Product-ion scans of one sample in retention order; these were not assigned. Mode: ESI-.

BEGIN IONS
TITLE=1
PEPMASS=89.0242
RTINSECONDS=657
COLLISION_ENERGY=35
61.9584 22
65.8963 24
68.9941 26
70.9030 25
70.9376 23
89.0239 100
END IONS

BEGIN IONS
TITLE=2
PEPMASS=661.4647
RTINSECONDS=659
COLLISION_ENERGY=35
78.9588 3
140.0115 4
196.0376 2
227.2014 100
228.2047 8
253.2172 13
254.2205 9
255.2328 32
452.2780 3
661.4648 5
END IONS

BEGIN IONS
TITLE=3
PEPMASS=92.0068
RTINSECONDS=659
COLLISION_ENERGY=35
50.9154 82
59.0414 100
59.7765 88
86.7840 84
END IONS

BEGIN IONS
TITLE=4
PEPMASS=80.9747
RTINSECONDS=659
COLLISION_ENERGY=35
55.5364 94
56.0409 90
76.8134 100
END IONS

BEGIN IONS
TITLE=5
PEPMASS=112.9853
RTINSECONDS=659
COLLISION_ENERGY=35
68.9955 100
END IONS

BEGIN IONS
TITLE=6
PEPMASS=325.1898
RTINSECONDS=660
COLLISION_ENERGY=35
170.0040 4
183.0119 100
184.0204 7
197.0275 7
END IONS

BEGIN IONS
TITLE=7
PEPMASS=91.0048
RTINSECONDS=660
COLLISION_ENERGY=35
53.9181 85
68.7464 75
73.0918 79
78.8023 84
81.8879 74
82.2921 84
89.5046 100
END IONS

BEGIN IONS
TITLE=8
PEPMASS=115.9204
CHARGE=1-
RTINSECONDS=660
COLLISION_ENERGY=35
69.2493 5
83.0222 5
87.5791 5
99.9255 100
102.4854 5
106.7416 5
115.9203 67
END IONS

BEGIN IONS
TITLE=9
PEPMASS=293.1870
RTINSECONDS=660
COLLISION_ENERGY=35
96.9599 100
END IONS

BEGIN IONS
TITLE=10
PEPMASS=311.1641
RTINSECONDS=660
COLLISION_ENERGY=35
170.0038 1
183.0118 44
184.0199 7
197.0273 1
311.1685 100
END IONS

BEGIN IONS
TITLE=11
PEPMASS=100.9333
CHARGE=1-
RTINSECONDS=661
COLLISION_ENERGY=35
50.4563 91
61.5283 79
62.0087 72
67.6987 80
68.4069 100
73.1155 86
97.7053 81
END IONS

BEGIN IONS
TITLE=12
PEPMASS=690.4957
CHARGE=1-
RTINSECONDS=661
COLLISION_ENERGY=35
78.9587 5
140.0115 5
152.9953 4
227.2013 14
253.2170 79
254.2204 56
255.2336 100
256.2363 19
257.2386 5
690.5012 34
END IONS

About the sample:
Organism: Vibrio cholerae
Mass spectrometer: Thermo Fusion Orbitrap
This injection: material: bacterial cells; method: rp neg; strain: N16961 background; sample source: Bacterial origin; factor: mutanat
Data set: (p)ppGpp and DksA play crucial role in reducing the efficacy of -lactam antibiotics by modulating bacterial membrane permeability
